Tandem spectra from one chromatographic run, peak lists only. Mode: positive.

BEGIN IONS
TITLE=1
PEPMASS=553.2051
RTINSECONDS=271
553.2056 100
551.3181 11
333.0926 8
149.0565 6
551.5674 3
551.6556 3
193.0852 2
334.1034 2
550.3242 1
102.0629 1
150.0591 1
493.2384 1
133.0823 1
431.1617 1
550.3835 1
494.2441 1
177.1109 1
188.1026 1
END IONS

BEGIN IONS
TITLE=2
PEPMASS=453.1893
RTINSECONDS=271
453.1888 100
259.2045 2
450.9957 2
451.1748 2
145.1147 2
451.2981 2
331.1528 2
149.0560 2
199.0957 1
387.2412 1
450.2916 1
111.0733 1
347.1842 1
435.3065 1
331.2333 1
232.1204 1
433.2921 1
247.2201 1
END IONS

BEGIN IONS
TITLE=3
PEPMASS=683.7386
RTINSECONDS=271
683.7358 100
681.7437 24
682.0748 15
337.1062 13
338.1092 11
365.1385 9
366.1427 9
177.1095 8
133.0831 8
89.0553 7
232.1296 7
680.4623 6
210.1135 4
451.2345 4
166.0866 4
247.2017 4
681.3960 4
407.2071 3
END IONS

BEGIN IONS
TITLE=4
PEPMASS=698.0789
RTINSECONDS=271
698.0758 100
696.4156 23
177.1088 10
166.0883 7
695.4451 6
210.1176 5
89.0537 5
133.0828 5
399.1785 5
696.0648 5
188.1011 4
695.1051 4
175.0931 4
155.0966 4
144.0746 4
400.1818 3
254.1389 3
451.2360 3
END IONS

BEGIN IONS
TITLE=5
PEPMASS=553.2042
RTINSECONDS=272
553.2054 100
551.3217 12
551.6576 9
388.3069 4
333.0934 4
431.1689 3
133.0826 2
89.0553 2
221.1375 2
551.5699 2
124.0764 2
166.0887 2
389.3092 1
149.0575 1
334.1048 1
121.0596 1
232.1220 1
432.1682 1
END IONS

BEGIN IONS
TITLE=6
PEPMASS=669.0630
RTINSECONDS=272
669.0587 100
667.0681 21
667.4029 20
133.0813 12
666.7178 10
89.0543 9
177.1090 6
166.0889 6
291.2317 5
210.1149 5
451.2253 4
407.2018 4
221.1378 4
232.1281 3
247.2068 3
188.1030 3
124.0776 3
666.0919 3
END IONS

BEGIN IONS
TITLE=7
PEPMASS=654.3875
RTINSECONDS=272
654.3848 100
652.3871 24
652.7227 18
652.0466 11
133.0818 10
89.0537 7
177.1107 7
166.0864 6
407.1998 6
232.1282 5
210.1207 4
188.0996 4
451.2278 4
365.1357 4
85.0967 4
291.2290 4
221.1369 3
311.1986 3
END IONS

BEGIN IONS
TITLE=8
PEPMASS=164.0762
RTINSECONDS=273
105.0288 100
164.0756 34
106.0319 9
91.0486 1
END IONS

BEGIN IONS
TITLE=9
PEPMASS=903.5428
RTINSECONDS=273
903.5384 100
901.0553 10
901.5615 8
900.5280 4
133.0831 4
247.2035 2
177.1101 2
291.2347 1
860.5031 1
89.0541 1
265.1624 1
166.0865 1
859.5222 1
221.1369 1
210.1148 1
243.1534 1
899.5859 1
87.0383 1
END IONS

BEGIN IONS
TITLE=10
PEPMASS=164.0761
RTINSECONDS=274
105.0288 100
164.0762 35
106.0319 9
91.0494 1
END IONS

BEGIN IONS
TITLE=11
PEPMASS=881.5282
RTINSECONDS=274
881.5250 100
879.0469 14
879.5490 12
133.0822 4
878.5165 4
177.1091 3
221.1389 2
849.0209 1
89.0546 1
291.2313 1
247.2058 1
175.0933 1
188.1014 1
848.5177 1
849.5200 1
451.2277 1
144.0749 1
199.1237 1
END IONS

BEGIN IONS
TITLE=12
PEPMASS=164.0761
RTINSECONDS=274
105.0289 100
164.0762 39
106.0321 10
91.0487 1
END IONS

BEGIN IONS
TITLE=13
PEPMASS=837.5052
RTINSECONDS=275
837.4993 100
835.0167 14
835.5195 13
834.4924 5
177.1105 5
133.0820 5
89.0547 3
291.2309 3
804.4996 2
221.1392 2
247.2055 2
243.1500 2
265.1655 1
805.4986 1
309.1912 1
827.0089 1
175.0941 1
210.1136 1
END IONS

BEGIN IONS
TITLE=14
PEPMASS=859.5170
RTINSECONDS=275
859.5130 100
857.5345 17
857.0344 15
133.0831 5
856.5040 5
177.1093 4
89.0553 4
291.2290 3
826.5086 3
221.1351 3
247.2028 2
144.0740 2
265.1614 2
827.0103 2
855.5699 1
816.4619 1
175.0938 1
827.5170 1
END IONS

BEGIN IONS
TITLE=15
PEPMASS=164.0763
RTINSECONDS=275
105.0290 100
164.0764 35
106.0323 11
END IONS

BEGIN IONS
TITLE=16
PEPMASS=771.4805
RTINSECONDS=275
768.9773 100
133.0823 93
769.4807 78
177.1098 73
89.0548 48
221.1376 48
768.4520 45
291.2303 42
247.2040 30
199.1232 26
265.1652 26
243.1506 20
87.0388 18
131.0669 17
155.0970 16
165.0876 16
175.0951 14
738.9586 13
END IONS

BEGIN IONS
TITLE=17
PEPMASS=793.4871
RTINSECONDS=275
790.9933 100
791.4968 85
133.0824 62
177.1104 46
790.4656 43
89.0544 34
291.2307 31
221.1371 26
247.2051 21
243.1500 18
265.1654 17
199.1224 16
166.0885 12
131.0664 11
87.0399 10
124.0755 10
117.0859 9
210.1152 9
END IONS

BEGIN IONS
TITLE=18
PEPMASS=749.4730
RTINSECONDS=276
133.0827 100
177.1099 78
746.9653 68
747.4681 64
89.0544 52
221.1374 49
291.2325 41
746.4384 38
247.2059 29
199.1241 29
265.1650 28
243.1511 19
124.0776 18
155.0966 16
146.0906 15
87.0383 14
175.0941 14
287.1793 13
END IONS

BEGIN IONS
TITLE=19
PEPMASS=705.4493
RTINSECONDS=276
365.1365 100
366.1399 20
133.0828 3
177.1102 2
163.0728 2
367.1418 2
221.1374 2
89.0542 2
702.9346 1
291.2304 1
703.4452 1
END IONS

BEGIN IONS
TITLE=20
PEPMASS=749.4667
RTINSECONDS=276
746.9621 100
133.0825 94
747.4691 87
177.1105 67
746.4389 49
291.2318 45
89.0543 39
221.1377 35
243.1522 28
247.2053 25
265.1664 24
199.1240 21
155.0967 19
87.0389 19
165.0878 18
175.0937 15
146.0908 14
716.9489 13
END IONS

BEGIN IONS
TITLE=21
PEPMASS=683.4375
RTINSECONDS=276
133.0821 100
177.1105 97
221.1378 57
89.0544 53
199.1238 43
680.9277 41
291.2316 40
243.1519 34
155.0967 32
681.4283 30
265.1635 29
247.2050 26
165.0884 25
680.4014 21
124.0768 20
121.0615 17
131.0662 16
681.9301 14
END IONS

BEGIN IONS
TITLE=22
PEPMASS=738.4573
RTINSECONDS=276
133.0827 100
89.0542 90
177.1101 80
738.4568 65
735.4225 59
291.2305 54
210.1151 39
188.1029 37
254.1417 34
355.2275 34
247.2058 33
221.1385 31
144.0724 31
276.1572 30
495.2566 27
736.4846 26
232.1272 26
166.0883 25
END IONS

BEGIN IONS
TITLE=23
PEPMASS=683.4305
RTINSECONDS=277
133.0821 100
177.1101 93
680.9272 84
681.4296 67
221.1368 61
89.0547 49
199.1235 39
243.1503 38
291.2320 37
155.0966 31
265.1646 26
247.2046 24
680.3981 24
165.0889 17
124.0774 16
131.0661 15
87.0386 15
175.0948 14
END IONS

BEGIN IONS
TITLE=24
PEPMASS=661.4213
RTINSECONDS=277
133.0827 100
177.1097 81
221.1374 58
658.9128 48
291.2318 48
659.4173 44
89.0546 41
199.1229 29
243.1521 29
265.1636 29
155.0969 28
658.3883 27
247.2050 25
165.0882 23
87.0392 21
365.1344 17
121.0611 16
124.0778 15
END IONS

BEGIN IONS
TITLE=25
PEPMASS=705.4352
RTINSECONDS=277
365.1359 100
703.4434 20
702.9409 20
133.0825 18
366.1381 18
177.1095 13
89.0545 10
291.2314 10
221.1368 9
702.4122 9
247.2058 5
243.1509 5
265.1638 5
155.0960 4
199.1237 4
166.0879 3
694.4290 3
146.0921 3
END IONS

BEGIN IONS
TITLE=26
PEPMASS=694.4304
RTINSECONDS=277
133.0826 100
291.2323 69
89.0545 67
177.1092 67
166.0883 56
694.4380 46
247.2054 43
144.0745 41
210.1142 38
691.3917 37
188.1017 32
407.2059 30
691.8965 30
276.1548 29
495.2556 29
333.2148 28
254.1424 27
232.1287 27
END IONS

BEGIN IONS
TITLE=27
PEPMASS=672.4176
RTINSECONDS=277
133.0821 100
89.0544 74
177.1100 70
166.0877 53
188.1011 50
291.2304 50
210.1151 47
672.4115 43
254.1417 41
311.2030 37
247.2052 37
333.2147 33
144.0726 33
451.2295 33
669.3831 32
407.2034 32
232.1292 31
221.1362 27
END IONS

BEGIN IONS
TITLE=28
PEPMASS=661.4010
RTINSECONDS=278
661.3952 100
658.9153 12
177.1101 8
133.0829 8
659.4175 8
221.1370 6
89.0547 5
658.3885 4
199.1240 4
291.2310 4
243.1501 3
265.1645 3
247.2042 2
155.0955 2
650.4066 2
165.0890 2
650.9059 2
87.0384 2
END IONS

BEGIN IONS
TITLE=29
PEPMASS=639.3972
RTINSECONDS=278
133.0825 100
636.9000 81
177.1095 76
637.4037 60
89.0544 55
221.1368 43
636.3745 40
199.1234 35
291.2327 33
155.0975 30
243.1503 30
247.2056 24
165.0894 22
265.1636 20
121.0616 19
87.0385 16
209.1160 14
628.8954 14
END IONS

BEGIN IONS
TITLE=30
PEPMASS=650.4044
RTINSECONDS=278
133.0824 100
89.0543 78
177.1101 57
232.1268 54
291.2323 53
647.3683 52
650.4039 50
210.1143 48
188.1015 47
647.8721 44
311.2020 42
166.0876 42
254.1409 38
247.2052 38
451.2330 34
407.2054 34
221.1371 30
276.1545 29
END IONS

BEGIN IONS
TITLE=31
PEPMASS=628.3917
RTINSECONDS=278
133.0827 100
89.0539 56
177.1091 54
232.1290 43
188.1004 42
291.2311 40
625.3547 39
166.0885 38
144.0735 37
254.1433 37
210.1147 33
247.2047 32
451.2301 32
628.3904 28
221.1372 26
565.3230 25
276.1548 25
495.2584 24
END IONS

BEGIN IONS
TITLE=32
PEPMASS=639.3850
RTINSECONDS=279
639.3824 100
636.9025 7
133.0820 7
177.1088 6
637.4033 5
636.3712 4
89.0550 4
221.1354 3
291.2313 3
155.0968 2
199.1230 2
265.1660 2
628.3917 2
166.0897 2
247.2061 1
243.1496 1
165.0897 1
188.1016 1
END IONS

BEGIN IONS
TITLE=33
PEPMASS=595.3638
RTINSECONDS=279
595.3566 100
133.0825 9
177.1103 8
89.0545 6
592.8752 5
221.1373 5
592.3459 4
593.3764 4
199.1242 4
291.2330 4
155.0959 3
243.1499 2
247.2045 2
165.0893 2
584.3652 2
124.0765 1
265.1644 1
87.0383 1
END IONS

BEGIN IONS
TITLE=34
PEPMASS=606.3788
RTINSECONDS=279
133.0821 100
177.1106 99
291.2331 89
89.0545 86
188.1028 81
210.1142 70
603.3464 68
166.0877 60
451.2296 55
311.2027 54
144.0743 53
254.1413 41
495.2553 39
232.1279 38
247.2052 35
407.2018 32
333.2173 32
543.3073 31
END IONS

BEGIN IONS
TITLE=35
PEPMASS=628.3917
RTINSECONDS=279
133.0820 100
89.0539 69
177.1085 62
625.3548 54
188.1024 49
311.2027 41
291.2298 35
166.0868 34
232.1274 33
625.8614 29
628.3909 28
451.2312 26
144.0736 26
333.2142 26
565.3187 25
254.1412 24
210.1145 23
626.3535 22
END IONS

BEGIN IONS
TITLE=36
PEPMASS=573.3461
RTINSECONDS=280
573.3436 100
133.0826 10
177.1093 9
570.8613 6
221.1371 5
89.0543 5
571.3650 5
570.3359 4
291.2327 3
199.1231 3
155.0979 3
85.0962 2
165.0882 2
121.0606 2
247.2053 2
562.8568 2
243.1509 2
209.1143 1
END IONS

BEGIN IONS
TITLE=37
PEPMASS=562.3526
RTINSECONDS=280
133.0831 100
89.0549 68
291.2320 50
188.1001 49
166.0883 43
177.1096 42
221.1388 38
232.1288 38
254.1434 37
559.8199 37
85.0958 34
451.2285 33
247.2044 33
210.1142 30
407.2043 29
144.0743 27
559.3233 26
333.2163 26
END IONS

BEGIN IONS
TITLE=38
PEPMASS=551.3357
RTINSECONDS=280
551.3300 100
133.0823 10
177.1098 7
89.0542 6
548.3210 4
221.1376 4
548.8318 4
291.2320 3
199.1253 3
155.0972 3
121.0609 2
549.3514 2
165.0903 2
540.3397 2
247.2051 2
243.1510 2
85.0944 2
540.8388 1
END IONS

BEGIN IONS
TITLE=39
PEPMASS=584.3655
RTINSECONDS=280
133.0821 100
89.0541 62
177.1095 54
581.3340 39
166.0868 34
291.2321 33
85.0966 27
451.2303 24
247.2074 24
232.1294 23
254.1405 23
165.0893 20
221.1366 19
210.1133 17
333.2135 16
495.2592 16
188.1007 15
144.0738 14
END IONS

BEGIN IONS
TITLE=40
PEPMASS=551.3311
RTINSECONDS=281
551.3301 100
177.1111 7
227.1986 7
133.0826 6
548.3239 5
89.0545 5
549.3450 3
221.1375 3
548.8302 3
155.0956 2
165.0876 2
291.2310 2
121.0610 2
247.2051 2
451.2327 2
540.3384 2
144.0738 2
85.0952 1
END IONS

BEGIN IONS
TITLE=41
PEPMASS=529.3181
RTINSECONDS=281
529.3168 100
133.0830 8
177.1097 5
89.0546 4
526.3068 4
155.0952 3
526.8113 2
221.1385 2
165.0868 2
199.1223 2
85.0966 2
527.3411 2
527.3103 2
247.2044 2
166.0874 2
526.9760 2
291.2297 1
518.3281 1
END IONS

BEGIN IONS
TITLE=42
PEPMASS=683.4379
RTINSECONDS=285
683.4341 100
605.4210 4
133.0825 2
337.1041 2
177.1091 2
365.1363 2
366.1400 2
681.4261 1
680.4390 1
606.4370 1
379.1572 1
166.0877 1
597.3251 1
367.1392 1
347.1640 1
680.4857 1
385.1866 1
493.2661 1
END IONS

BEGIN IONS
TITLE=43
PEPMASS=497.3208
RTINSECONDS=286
497.3199 100
133.0835 9
89.0542 8
177.1091 7
495.3836 4
327.2013 4
99.1121 3
221.1354 3
494.8264 3
495.3054 3
494.3112 2
155.0967 2
85.0941 2
486.3297 2
486.8267 2
131.0665 1
113.1289 1
276.1527 1
END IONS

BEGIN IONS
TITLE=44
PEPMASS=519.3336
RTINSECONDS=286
517.3707 100
519.3325 37
133.0821 2
89.0538 2
516.3248 1
END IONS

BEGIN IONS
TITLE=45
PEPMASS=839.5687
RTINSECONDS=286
839.5692 100
835.6123 2
837.5370 1
837.4966 1
836.6284 1
177.1082 1
818.5980 1
836.5493 1
837.6135 1
836.9807 1
END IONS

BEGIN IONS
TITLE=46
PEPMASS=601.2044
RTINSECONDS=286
601.2047 100
381.0942 5
233.0769 4
479.1686 3
382.0982 1
598.3905 1
480.1739 1
89.0531 1
133.0813 1
599.3797 1
177.1101 1
234.0798 1
365.1368 1
597.3801 1
END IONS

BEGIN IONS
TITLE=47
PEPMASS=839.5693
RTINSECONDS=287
839.5688 100
835.6114 2
836.6138 1
837.5515 1
END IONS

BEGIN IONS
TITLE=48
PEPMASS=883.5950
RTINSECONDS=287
883.5955 100
879.6437 2
880.6486 1
881.6427 1
133.0828 1
881.5804 1
END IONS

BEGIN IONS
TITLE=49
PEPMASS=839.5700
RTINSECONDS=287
839.5698 100
835.6195 2
836.6183 1
END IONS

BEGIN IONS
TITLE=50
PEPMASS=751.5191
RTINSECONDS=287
751.5177 100
749.5063 1
748.4328 1
749.4468 1
748.9384 1
END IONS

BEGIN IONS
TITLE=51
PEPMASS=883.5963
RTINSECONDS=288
883.5954 100
879.6476 2
END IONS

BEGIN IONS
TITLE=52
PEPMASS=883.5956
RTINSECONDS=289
883.5955 100
879.6391 2
880.6476 1
END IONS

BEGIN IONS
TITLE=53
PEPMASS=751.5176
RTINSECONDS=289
751.5179 100
748.5735 1
END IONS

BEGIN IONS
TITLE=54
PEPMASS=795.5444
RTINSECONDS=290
795.5440 100
791.5988 2
END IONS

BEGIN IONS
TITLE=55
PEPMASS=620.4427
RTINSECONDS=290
620.4434 100
540.0029 3
END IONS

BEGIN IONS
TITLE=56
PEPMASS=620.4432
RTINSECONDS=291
620.4426 100
540.0078 3
END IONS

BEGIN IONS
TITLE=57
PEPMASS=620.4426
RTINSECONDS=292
620.4426 100
540.0082 2
END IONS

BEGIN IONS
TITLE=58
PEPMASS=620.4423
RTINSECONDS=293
619.4391 100
620.4429 32
END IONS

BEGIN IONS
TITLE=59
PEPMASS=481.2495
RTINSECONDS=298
481.2489 100
351.1130 96
352.1165 25
323.1177 23
369.1248 23
324.1205 7
370.1259 6
353.1184 4
465.3778 4
306.1157 3
283.1752 2
296.1074 2
466.3808 2
133.0825 1
220.0739 1
295.1237 1
177.1109 1
89.0541 1
END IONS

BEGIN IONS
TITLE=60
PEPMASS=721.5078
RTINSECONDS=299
721.5068 100
718.5438 2
719.4521 1
337.1042 1
355.2862 1
702.4412 1
411.1924 1
147.1041 1
END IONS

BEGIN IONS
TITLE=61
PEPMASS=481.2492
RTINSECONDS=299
481.2495 100
351.1129 82
369.1243 22
352.1161 22
323.1177 17
465.3802 7
370.1261 6
324.1212 6
283.1733 3
133.0823 3
353.1220 2
306.1160 2
479.3919 2
466.3806 2
89.0546 2
461.3337 1
371.1308 1
462.3292 1
END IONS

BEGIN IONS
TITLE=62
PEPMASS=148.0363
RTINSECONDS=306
148.0367 100
120.0396 11
130.0245 3
105.0287 3
92.0420 2
123.9606 2
121.0320 2
END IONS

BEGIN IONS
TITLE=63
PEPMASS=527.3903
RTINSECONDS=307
527.3926 100
387.2527 27
509.4022 27
133.0820 26
525.3812 19
524.8438 19
329.2081 18
524.3375 16
327.2001 13
388.2500 13
89.0548 10
177.1135 8
233.0824 7
191.1036 7
525.2911 6
510.4291 6
465.3708 6
135.0985 5
END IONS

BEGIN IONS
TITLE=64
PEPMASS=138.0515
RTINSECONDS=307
120.0402 100
138.0525 29
92.0467 11
121.0256 8
122.0352 6
END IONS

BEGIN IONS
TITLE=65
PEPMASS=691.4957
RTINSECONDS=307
691.4948 100
451.2657 9
337.1023 5
689.4415 5
452.2605 4
365.1348 3
133.0812 3
380.2164 2
689.0647 2
315.1894 2
278.0788 2
525.8388 2
688.4698 2
203.1326 2
396.3740 2
689.3908 2
131.0761 2
204.0629 2
END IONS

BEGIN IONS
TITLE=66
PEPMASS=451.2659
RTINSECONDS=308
451.2674 100
239.1475 10
233.1518 8
435.3419 5
449.2893 5
163.0768 5
449.2345 4
433.3144 4
448.3106 4
205.1629 3
368.3429 3
116.0871 3
273.2541 3
200.1306 3
431.3060 3
117.0681 3
85.0946 2
193.0822 2
END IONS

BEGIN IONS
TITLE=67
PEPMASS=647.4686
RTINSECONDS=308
647.4682 100
337.1034 20
645.4447 5
645.4172 5
338.1041 3
644.4434 3
355.2468 2
371.2932 2
645.6970 1
428.2661 1
177.1117 1
143.0862 1
645.2593 1
150.0674 1
267.2262 1
108.0808 1
211.1322 1
598.2692 1
END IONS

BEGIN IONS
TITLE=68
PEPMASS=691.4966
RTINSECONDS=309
691.4951 100
689.4236 6
689.4758 5
281.2441 4
688.4861 4
227.1216 2
510.4104 2
689.9291 2
277.2451 1
454.4540 1
688.4052 1
177.1068 1
287.1436 1
493.3455 1
510.3823 1
678.4792 1
151.0660 1
313.0225 1
END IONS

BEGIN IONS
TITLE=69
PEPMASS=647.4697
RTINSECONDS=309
647.4704 100
337.1043 19
645.4382 3
644.4440 2
338.1015 2
439.3311 2
223.1467 2
133.0830 1
291.1930 1
177.1124 1
321.2416 1
374.2432 1
155.0952 1
311.7034 1
123.0461 1
297.2353 1
359.2224 1
644.5288 1
END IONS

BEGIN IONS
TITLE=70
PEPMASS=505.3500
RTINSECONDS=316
505.3497 100
502.3788 13
503.3463 6
149.1311 4
125.0886 3
269.2470 3
145.0971 2
315.0171 2
365.2997 2
132.0409 2
288.1902 2
300.1540 2
368.0647 2
181.0825 2
322.2087 2
451.2454 2
185.0918 2
232.2315 2
END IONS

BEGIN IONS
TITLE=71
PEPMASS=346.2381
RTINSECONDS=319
150.0515 100
208.0956 66
132.0407 26
346.2393 11
209.1006 7
190.0839 6
151.0559 6
133.0438 4
83.0801 3
148.0729 2
151.0927 2
89.0528 2
81.0644 1
85.0964 1
191.0849 1
139.1412 1
END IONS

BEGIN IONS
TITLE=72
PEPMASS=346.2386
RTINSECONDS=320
150.0520 100
208.0943 66
132.0413 26
151.0941 25
206.0838 15
89.0547 15
160.0715 15
346.2383 13
133.0830 13
151.0534 9
163.0710 5
209.0998 5
83.0795 4
161.0787 3
99.1099 3
303.9169 3
148.0720 2
190.0690 2
END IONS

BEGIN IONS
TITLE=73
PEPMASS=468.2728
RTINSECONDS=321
468.2709 100
330.1299 84
216.0230 12
193.0827 9
331.1432 9
133.0826 7
466.3039 5
465.2906 5
354.1399 4
160.0370 4
332.1354 3
195.1263 3
449.3400 3
151.1079 3
99.0828 3
149.0743 3
233.0675 3
199.1258 3
END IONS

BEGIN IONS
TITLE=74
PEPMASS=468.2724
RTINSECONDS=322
468.2724 100
330.1304 62
216.0266 17
331.1368 12
149.0550 5
133.0820 5
193.0815 4
465.3446 4
466.3521 4
160.0378 3
219.2119 3
251.1642 3
293.2196 3
465.8152 2
89.0558 2
411.3127 2
168.1212 2
201.0473 2
END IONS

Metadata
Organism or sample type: Homo sapiens
Acquired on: maXis
Clinical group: healthy
Material: skin
Project: DrugMetabolism
